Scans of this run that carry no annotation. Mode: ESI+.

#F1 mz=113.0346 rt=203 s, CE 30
HIGH [above 50% of base peak]: m/z 50.1623	59.4089	64.5469	76.8408	97.4246

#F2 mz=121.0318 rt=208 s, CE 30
HIGH [above 50% of base peak]: m/z 68.4193	97.4241
MID [15-50%]: m/z 55.3120

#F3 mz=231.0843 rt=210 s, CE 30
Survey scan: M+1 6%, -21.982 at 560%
HIGH [above 50% of base peak]: m/z 231.0842
LOW [below 15%]: m/z 72.0812	86.0965	174.1275

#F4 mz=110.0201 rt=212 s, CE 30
HIGH [above 50% of base peak]: m/z 64.3893	69.9976	72.8463	97.4254
MID [15-50%]: m/z 68.6499

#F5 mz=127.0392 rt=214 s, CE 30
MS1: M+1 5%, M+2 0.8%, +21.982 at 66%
HIGH [above 50% of base peak]: m/z 50.9862	57.7488	68.2977	71.6036	76.2195	97.4244

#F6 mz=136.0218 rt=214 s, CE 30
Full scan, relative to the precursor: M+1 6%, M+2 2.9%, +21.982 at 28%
HIGH [above 50% of base peak]: m/z 136.0217
MID [15-50%]: m/z 101.0121	104.9621	133.0767

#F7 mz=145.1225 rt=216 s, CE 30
HIGH [above 50% of base peak]: m/z 99.0442
MID [15-50%]: m/z 71.0498	127.0388
LOW [below 15%]: m/z 86.0966

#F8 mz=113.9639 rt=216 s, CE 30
HIGH [above 50% of base peak]: m/z 69.5597	97.4240
MID [15-50%]: m/z 55.2591	63.9546	72.5100

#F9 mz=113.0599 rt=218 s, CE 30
HIGH [above 50% of base peak]: m/z 68.9987	70.3815	76.2857	88.4884	99.3492

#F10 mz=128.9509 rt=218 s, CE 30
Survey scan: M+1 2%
HIGH [above 50% of base peak]: m/z 68.2439
MID [15-50%]: m/z 54.4482	56.0475	80.4779	97.4268	117.4914
LOW [below 15%]: m/z 62.7942

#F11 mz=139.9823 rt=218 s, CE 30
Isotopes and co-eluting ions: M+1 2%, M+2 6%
HIGH [above 50% of base peak]: m/z 116.9658	139.9818
MID [15-50%]: m/z 123.3887
LOW [below 15%]: m/z 50.3838	65.2476

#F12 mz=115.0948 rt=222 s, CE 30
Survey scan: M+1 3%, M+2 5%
HIGH [above 50% of base peak]: m/z 70.0098
MID [15-50%]: m/z 55.4486	61.9354	70.2479	74.6014	83.8070	100.5686	112.7415

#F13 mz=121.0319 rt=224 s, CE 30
HIGH [above 50% of base peak]: m/z 68.4179	68.4220	97.4265
MID [15-50%]: m/z 51.5293	68.5377	71.3969	83.0727	108.5304	113.6915

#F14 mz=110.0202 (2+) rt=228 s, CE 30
HIGH [above 50% of base peak]: m/z 53.7197	58.6024	81.7867	83.1800	212.8489	218.3070

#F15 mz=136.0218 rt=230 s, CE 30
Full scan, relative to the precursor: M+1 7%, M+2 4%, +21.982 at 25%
HIGH [above 50% of base peak]: m/z 51.7694	70.7583	115.6515	129.2584	136.0212
MID [15-50%]: m/z 61.0219	119.4860

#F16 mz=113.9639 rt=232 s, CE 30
HIGH [above 50% of base peak]: m/z 69.5605
MID [15-50%]: m/z 53.0313	86.4692	87.7252	91.3599

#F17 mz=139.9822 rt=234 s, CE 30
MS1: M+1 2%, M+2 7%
HIGH [above 50% of base peak]: m/z 116.9661	139.9825
MID [15-50%]: m/z 50.2602	56.3016	56.9585	58.4270	64.6197	96.4500	97.6183

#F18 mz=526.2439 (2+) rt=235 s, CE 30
HIGH [above 50% of base peak]: m/z 526.2444
MID [15-50%]: m/z 189.0873	286.1396	766.3527
LOW [below 15%]: m/z 86.0604	91.2662	112.0873	127.3398	129.7129	171.0768	197.1043	211.1081	214.4837	228.1349	298.6453	320.9865	329.1574	372.4442	374.6758	384.1993	432.2063	432.7072	499.2274	517.2432	553.2611	596.2717	637.2961	651.3164	694.3621	723.3306	724.3256	767.3519	772.4324

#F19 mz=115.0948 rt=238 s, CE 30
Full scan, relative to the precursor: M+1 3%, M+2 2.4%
HIGH [above 50% of base peak]: m/z 55.0488	76.0934	90.1880	91.6954	95.2709	110.8812

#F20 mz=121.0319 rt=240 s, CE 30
HIGH [above 50% of base peak]: m/z 53.5357	54.0627	56.3264	56.6130	70.6057	82.6453	83.1643	86.8363	109.0836

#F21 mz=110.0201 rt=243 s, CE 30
HIGH [above 50% of base peak]: m/z 69.9983	107.8025
MID [15-50%]: m/z 97.7511

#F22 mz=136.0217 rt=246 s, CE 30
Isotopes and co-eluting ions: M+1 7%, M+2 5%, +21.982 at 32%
HIGH [above 50% of base peak]: m/z 136.0215
MID [15-50%]: m/z 51.1323	52.0501	70.7573	88.7324	107.3975	108.2425	122.2101	134.3573

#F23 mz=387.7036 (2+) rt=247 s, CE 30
HIGH [above 50% of base peak]: m/z 70.0657	86.0966	87.0556	88.0394	244.1658	387.7047	432.2437
MID [15-50%]: m/z 74.0606	84.0812	129.1025	143.0447	147.1126	184.0717	185.0555	185.0915	202.0816	213.0509	215.1397	230.0775	331.2001	343.1620	349.6714	370.2104	370.6781	379.1954	393.8730	545.3293	670.3460
LOW [below 15%]: m/z 60.9441	76.7142	87.8678	137.7014

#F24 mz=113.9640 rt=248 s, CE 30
HIGH [above 50% of base peak]: m/z 57.7396	69.5592	69.5622	80.0068	91.9122	96.8426	106.3997

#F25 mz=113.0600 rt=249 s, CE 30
HIGH [above 50% of base peak]: m/z 52.9463	69.8831	70.4528	89.3778

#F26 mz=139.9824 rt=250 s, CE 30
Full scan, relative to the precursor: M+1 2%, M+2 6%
HIGH [above 50% of base peak]: m/z 116.9662	139.9823
MID [15-50%]: m/z 52.1473	53.5064	55.4184	58.5377	66.2401	68.8457	112.0588

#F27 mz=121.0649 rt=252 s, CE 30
HIGH [above 50% of base peak]: m/z 68.6759	97.4255
MID [15-50%]: m/z 58.8388	59.4860	74.8410	80.1104	82.0126	96.2280	101.3666

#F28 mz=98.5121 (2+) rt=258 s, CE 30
HIGH [above 50% of base peak]: m/z 81.0701
MID [15-50%]: m/z 68.4019	79.0546	87.0041	113.9636	131.9742
LOW [below 15%]: m/z 55.0549	57.9354	68.3987	70.0657	70.2938	71.0495	72.9376	76.0412	83.1981	88.0042	97.0095	98.5119	115.1670	117.9350	133.9753	139.3075	162.6007	176.2189	191.8978	193.4662

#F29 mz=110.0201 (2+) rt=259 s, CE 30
HIGH [above 50% of base peak]: m/z 50.4001	97.2024	97.4237	108.1106	126.0998	137.4946	155.7940

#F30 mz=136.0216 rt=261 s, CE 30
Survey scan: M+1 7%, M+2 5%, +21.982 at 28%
HIGH [above 50% of base peak]: m/z 136.0215
MID [15-50%]: m/z 63.9682	65.3733	67.9155	72.2294

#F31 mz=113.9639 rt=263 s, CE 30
HIGH [above 50% of base peak]: m/z 50.3733	63.2030	70.0653

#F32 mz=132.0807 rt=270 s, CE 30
HIGH [above 50% of base peak]: m/z 69.9305	73.0343	117.9909	126.9252	130.0015

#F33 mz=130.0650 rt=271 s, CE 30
HIGH [above 50% of base peak]: m/z 68.7022
MID [15-50%]: m/z 51.3016	51.8887	55.3915	68.6991	95.1922	97.4230	115.9767	117.2217	123.7392

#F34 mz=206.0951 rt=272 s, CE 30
HIGH [above 50% of base peak]: m/z 147.0634	189.0739
MID [15-50%]: m/z 146.0600
LOW [below 15%]: m/z 118.0653	119.0685	133.0842	145.0842	160.0952	171.0635	178.0498	188.0706	190.0762

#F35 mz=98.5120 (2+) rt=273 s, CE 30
HIGH [above 50% of base peak]: m/z 81.0701
MID [15-50%]: m/z 69.1106	79.0545	87.0041	113.9637
LOW [below 15%]: m/z 54.5359	55.0548	55.9352	57.9354	58.5654	62.3603	70.0657	71.0497	72.9377	81.2901	84.2712	85.4922	97.0094	116.9949	126.5131	131.9740

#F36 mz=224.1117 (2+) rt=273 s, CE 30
HIGH [above 50% of base peak]: m/z 85.0286	93.0699	165.0547
MID [15-50%]: m/z 57.0341	58.0657	58.9956	60.0814	79.0544	86.9900	105.0004	121.0648	200.9724	270.1702	326.1954
LOW [below 15%]: m/z 97.4254	109.0651	120.0113	121.0840	122.0268	136.0760	137.0963	144.1013	147.0803	155.9748	156.9824	163.6029	165.0907	166.0579	167.0899	170.5825	177.9561	179.0702	211.0964	226.0431	271.1756	327.2008

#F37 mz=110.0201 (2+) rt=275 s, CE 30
HIGH [above 50% of base peak]: m/z 68.3523	68.3563	97.4268
MID [15-50%]: m/z 55.4690	55.8860	67.2094	80.3437	89.7961	97.4215	131.3419	164.2640	178.3227	190.2787

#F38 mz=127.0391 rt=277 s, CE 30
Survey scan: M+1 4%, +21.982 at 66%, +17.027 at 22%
HIGH [above 50% of base peak]: m/z 52.6900	70.7611	98.6428

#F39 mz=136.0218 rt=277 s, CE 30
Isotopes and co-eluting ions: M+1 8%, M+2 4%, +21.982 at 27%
HIGH [above 50% of base peak]: m/z 77.1727	110.3149	119.3352	136.0219
MID [15-50%]: m/z 65.1921

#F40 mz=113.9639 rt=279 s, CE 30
HIGH [above 50% of base peak]: m/z 68.5315	97.4235
MID [15-50%]: m/z 52.8833	54.8985	56.6627	59.9914	68.5348

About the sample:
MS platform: Thermo Scientific Q Exactive Plus
